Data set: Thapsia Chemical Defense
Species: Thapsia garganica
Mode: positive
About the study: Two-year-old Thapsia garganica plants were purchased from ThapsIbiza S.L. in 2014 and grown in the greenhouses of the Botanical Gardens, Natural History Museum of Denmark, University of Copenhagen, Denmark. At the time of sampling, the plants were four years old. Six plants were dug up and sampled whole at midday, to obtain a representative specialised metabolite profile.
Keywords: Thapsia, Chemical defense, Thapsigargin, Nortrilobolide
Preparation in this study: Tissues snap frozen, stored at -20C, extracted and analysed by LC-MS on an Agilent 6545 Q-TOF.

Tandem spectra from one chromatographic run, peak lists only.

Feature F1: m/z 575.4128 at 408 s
[67.0536,14.2],[67.0923,0.9],[129.1118,7.4],
[129.1358,0.7],[477.8097,0.9],[554.3879,1.0],
[572.2226,0.5],[572.2970,1.2],[575.4121,100.0]

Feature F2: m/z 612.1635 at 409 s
[73.0459,18.5],[223.0644,40.1],[281.0530,51.8],
[281.1684,5.2],[281.8045,2.9],[282.0458,15.9],
[297.0810,100.0],[297.1483,3.9],[297.6877,8.0],
[297.7858,6.2],[298.0811,7.7],[299.0630,25.6],
[355.0699,75.1],[355.2358,2.9],[355.9956,5.1],
[356.0741,6.5],[356.2630,3.1],[357.3473,4.8],
[371.1007,97.2],[371.1762,3.0],[371.2014,3.2],
[373.0817,7.0],[429.0849,6.1],[490.8668,3.2],
[595.1393,31.7],[596.1425,24.3],[596.1879,4.0],
[612.1634,62.7]

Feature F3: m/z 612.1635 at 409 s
[62.0481,4.6],[73.0463,27.7],[191.0052,6.4],
[207.0324,43.7],[207.1021,2.4],[223.0657,22.6],
[223.2007,2.5],[239.2339,3.6],[266.9991,44.6],
[281.0512,100.0],[281.1327,2.1],[281.1794,2.6],
[323.0101,4.9],[326.9664,4.1],[355.0702,20.3],
[400.9851,2.1],[601.4730,5.1]

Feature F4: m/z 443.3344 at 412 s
[340.0743,7.3],[443.3339,100.0]

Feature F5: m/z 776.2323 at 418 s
[101.0706,9.5],[167.0562,15.1],[223.0632,51.0],
[266.9962,5.1],[281.0504,31.8],[297.0836,27.6],
[298.0839,3.3],[341.0169,12.7],[355.0703,100.0],
[355.6826,3.8],[356.0668,3.3],[356.4312,4.6],
[357.8434,3.1],[371.1014,87.9],[371.1743,4.5],
[371.4559,4.4],[372.0954,11.2],[389.1295,4.1],
[412.7505,4.6],[413.7777,12.6],[415.0379,8.8],
[423.9439,4.7],[429.0865,40.4],[445.1192,95.9],
[446.1138,3.1],[503.1077,42.8],[503.9690,3.7],
[519.1398,13.9]

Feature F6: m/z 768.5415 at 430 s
[57.0377,1.4],[60.0432,6.1],[88.0755,59.0],
[88.1250,1.9],[187.2230,3.9],[358.4200,1.2],
[572.2901,1.9],[627.6146,1.6],[634.6978,1.4],
[768.5409,100.0]

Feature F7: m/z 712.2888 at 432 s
[167.0606,2.9],[223.0661,14.5],[281.0512,10.4],
[297.0834,7.2],[307.1584,19.3],[318.2215,4.0],
[355.0702,16.2],[365.1366,8.9],[371.1023,100.0],
[371.1604,4.7],[372.0961,7.2],[381.1768,13.8],
[411.3709,2.9],[429.0863,3.5],[429.8616,3.3],
[439.1629,6.0],[445.1211,41.0],[445.9945,2.2],
[446.1210,2.4],[455.1974,79.0],[455.2507,4.7],
[455.3066,3.2],[455.4108,3.5],[513.1873,6.7],
[529.3701,3.4],[556.4460,5.0],[678.2548,7.0],
[696.3566,13.7]

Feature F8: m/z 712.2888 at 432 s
[147.0645,20.2],[193.0173,15.4],[266.9980,8.4],
[267.0371,14.2],[281.0534,11.0],[297.0795,27.8],
[306.3086,10.2],[307.1572,100.0],[307.2026,7.5],
[307.7131,6.2],[327.0030,14.0],[341.0187,19.1],
[342.0207,5.9],[355.0700,66.0],[355.6514,7.4],
[371.1018,40.6],[371.2324,7.2],[381.1763,27.9],
[429.0891,23.1],[439.1705,10.0],[445.1194,15.7],
[455.1967,53.8],[455.2495,8.7],[456.3848,6.2],
[456.5397,5.7],[457.2507,12.5],[529.2130,19.1],
[598.4911,15.2]

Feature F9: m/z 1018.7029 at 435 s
[60.0440,100.0],[60.0834,3.7],[101.0716,15.9],
[102.0911,55.6],[102.1424,2.0]

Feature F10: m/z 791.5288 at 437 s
[181.1208,2.3],[186.2220,5.8],[291.1153,3.6],
[343.2601,5.1],[343.2999,0.5],[376.7550,0.7],
[377.2670,10.9],[377.3664,0.5],[377.7617,0.5],
[418.9873,1.0],[437.2471,0.8],[553.3065,2.8],
[658.9515,2.3],[729.5237,1.4],[791.5279,100.0]

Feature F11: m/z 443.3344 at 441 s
[224.8068,1.0],[443.3340,100.0]

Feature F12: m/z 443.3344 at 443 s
[289.0394,21.8],[289.0908,2.7],[403.4392,29.2],
[443.3364,100.0]

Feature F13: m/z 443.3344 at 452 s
[261.1314,24.4],[443.3353,100.0]

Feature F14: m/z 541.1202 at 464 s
[45.0322,19.1],[53.9901,3.0],[87.0416,6.5],
[89.0599,19.4],[89.1003,6.1],[149.0620,20.2],
[149.0864,2.2],[283.7522,5.8],[321.9687,6.6],
[427.1533,2.0],[427.6696,3.4],[489.3311,3.6],
[541.1213,100.0]

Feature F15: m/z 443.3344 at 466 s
[362.0531,8.1],[443.3331,100.0]

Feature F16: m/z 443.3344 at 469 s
[261.1332,8.0],[443.3336,100.0]

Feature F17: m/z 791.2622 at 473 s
[102.0900,4.0],[373.1030,1.3],[737.9830,0.6],
[745.5129,2.0],[777.4939,1.8],[785.2411,1.0],
[786.0530,0.6],[787.3240,0.6],[791.2629,100.0]

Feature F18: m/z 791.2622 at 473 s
[60.0442,5.4],[67.0524,3.1],[168.0270,2.5],
[199.0212,5.3],[281.0501,5.7],[357.0645,3.5],
[511.2971,3.7],[512.7145,1.3],[539.9332,0.9],
[548.8267,1.4],[615.4955,8.8],[622.9731,0.9],
[650.4564,0.7],[679.5133,1.8],[775.6376,0.6],
[776.1454,2.0],[791.2621,100.0]

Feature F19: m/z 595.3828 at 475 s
[79.0545,19.9],[151.0354,36.0],[155.0316,100.0],
[155.0757,3.6],[155.0982,5.0],[195.0963,16.2],
[198.0505,92.9],[198.0974,9.0],[198.1266,2.5],
[351.1743,67.9],[351.8159,22.8],[405.2662,31.6],
[429.1639,7.4],[447.8975,6.7],[489.3143,31.6],
[489.9337,2.2],[533.3802,58.1],[592.6459,11.7]

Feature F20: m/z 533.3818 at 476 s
[82.9956,100.0],[405.6835,13.1],[413.6568,31.8],
[439.9990,10.0]

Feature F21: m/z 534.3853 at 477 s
[160.0162,94.7],[331.7010,47.6],[337.7628,100.0],
[471.4856,69.6]

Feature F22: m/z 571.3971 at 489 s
[81.0693,7.7],[133.1523,12.0],[133.1757,11.9],
[462.0345,4.2],[503.3024,30.4],[535.7004,56.2],
[571.3892,100.0]

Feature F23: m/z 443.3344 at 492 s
[261.1293,2.5],[443.3356,100.0]

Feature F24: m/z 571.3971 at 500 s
[45.0326,100.0],[45.0573,7.8],[45.0688,5.6],
[69.0680,67.7],[161.1330,21.7],[200.8696,4.6],
[235.1307,45.9],[235.9353,8.1],[337.2705,19.9],
[571.3972,39.1]

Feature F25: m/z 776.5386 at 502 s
[59.9051,2.4],[60.0444,100.0],[60.0736,3.9],
[60.0832,3.8],[61.0472,18.8],[88.0744,6.4],
[101.0684,23.0],[102.0746,37.5],[102.0891,13.1],
[102.1147,2.1],[186.2235,18.7],[357.1443,10.8],
[357.3920,4.4],[401.9834,15.6],[507.2651,9.2],
[510.6156,3.5],[563.7974,2.3],[635.3883,5.8],
[672.5939,3.1]

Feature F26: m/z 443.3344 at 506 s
[268.2637,2.9],[443.3338,100.0]

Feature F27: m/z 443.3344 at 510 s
[339.2468,44.5],[339.3161,3.5],[443.3363,100.0]

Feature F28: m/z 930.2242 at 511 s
[81.0299,2.7],[129.8272,4.4],[140.8898,6.4],
[203.1748,8.2],[262.8295,0.9],[515.3733,7.6],
[528.3629,5.0],[652.7789,1.3],[789.1788,3.7],
[810.2833,3.1],[930.2300,100.0]

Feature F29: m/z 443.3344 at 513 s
[142.0611,33.3],[287.9053,4.1],[331.7766,4.2],
[441.0055,24.1],[443.3366,100.0]

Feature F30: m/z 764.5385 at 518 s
[60.0442,29.3],[101.0707,4.5],[102.0915,100.0],
[764.5373,39.5]
